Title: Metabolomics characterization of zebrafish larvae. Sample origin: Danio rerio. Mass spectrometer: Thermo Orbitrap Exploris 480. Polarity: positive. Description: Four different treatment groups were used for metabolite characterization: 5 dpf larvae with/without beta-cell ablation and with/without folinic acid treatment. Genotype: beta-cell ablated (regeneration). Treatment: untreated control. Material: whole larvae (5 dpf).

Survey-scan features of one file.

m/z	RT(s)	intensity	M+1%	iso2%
426.306	141	4.7e5	31	-
193.159	141	4.6e5	-	-
277.201	141	4.0e5	-	-
175.148	141	4.0e5	-	-
256.227	141	3.8e5	-	-
281.175	141	3.3e5	-	-
97.836	141	3.3e5	-	-
774.649	141	3.2e5	-	-
253.143	141	3.2e5	-	-
173.153	141	3.1e5	-	-
582.599	141	2.7e5	-	-
401.309	141	2.6e5	-	-
331.131	141	2.5e5	-	-
212.118	141	2.3e5	-	-
235.169	141	2.1e5	-	-
277.216	141	2.1e5	-	-
292.121	141	2.0e5	-	-
759.629	141	1.9e5	-	-
351.238	141	1.8e5	-	-
291.195	141	1.8e5	-	-
310.238	141	1.7e5	-	-
229.180	141	1.6e5	-	-
261.221	141	1.5e5	-	-
338.254	141	1.5e5	-	-
97.947	141	1.5e5	-	-
191.179	141	1.5e5	-	-
332.234	141	1.5e5	-	-
223.169	141	1.4e5	-	-
240.196	141	1.4e5	-	-
758.625	141	1.3e5	-	-
546.364	141	1.3e5	-	-
382.244	141	1.3e5	-	-
219.174	141	1.2e5	-	-
322.259	141	1.2e5	-	-
344.207	141	1.2e5	-	-
374.217	141	1.2e5	-	-
364.270	141	1.2e5	-	-
163.112	141	1.2e5	-	-
368.316	141	1.2e5	-	-
341.316	141	1.1e5	-	-
265.216	141	1.1e5	-	-
244.191	141	1.1e5	-	-
370.122	141	1.1e5	-	-
324.202	141	1.0e5	-	-
307.248	141	1.0e5	-	-
184.060	141	9.9e4	-	-
414.285	141	9.8e4	-	-
339.217	141	9.5e4	-	-
207.174	141	9.5e4	-	-
149.132	141	9.1e4	-	-
252.232	141	8.9e4	-	-
320.170	141	8.7e4	-	-
285.132	141	8.6e4	-	-
757.622	141	8.1e4	-	-
310.168	141	7.9e4	-	-
311.178	142	4.6e5	-	-
237.185	142	1.8e5	-	-
318.228	142	1.1e5	-	-
223.064	143	7.8e5	-	-
330.058	143	6.5e5	15	-
183.078	143	5.7e5	-	-
253.155	143	3.6e5	-	-
294.264	143	3.4e5	-	-
254.175	143	3.4e5	-	-
246.170	143	2.5e5	-	-
856.508	143	2.1e5	49	-
239.128	143	2.1e5	-	-
237.149	143	2.0e5	-	-
738.507	143	2.0e5	47	-
299.062	143	1.9e5	-	-
383.279	143	1.7e5	-	-
239.139	143	1.7e5	-	-
346.223	143	1.6e5	-	-
310.222	143	1.6e5	-	-
179.107	143	1.6e5	-	-
209.154	143	1.6e5	-	-
400.233	143	1.6e5	-	-
324.289	143	1.5e5	-	-
177.127	143	1.4e5	-	-
338.290	143	1.4e5	-	-
295.246	143	1.3e5	-	-
335.279	143	1.3e5	-	-
341.196	143	1.2e5	-	-
235.133	143	1.1e5	-	-
248.059	143	1.1e5	-	-
167.055	143	1.1e5	-	-
281.138	143	1.1e5	-	-
354.285	143	1.0e5	-	-
271.202	143	1.0e5	-	-
612.628	143	1.0e5	-	-
334.222	143	1.0e5	-	-
165.164	143	9.9e4	-	-
292.227	143	9.9e4	-	-
151.148	143	9.7e4	-	-
386.253	143	9.5e4	-	-
143.107	143	8.6e4	-	-
460.194	143	8.4e4	-	-
297.082	144	7.5e5	20	10
620.437	144	7.4e5	35	-
637.306	144	6.1e5	38	-
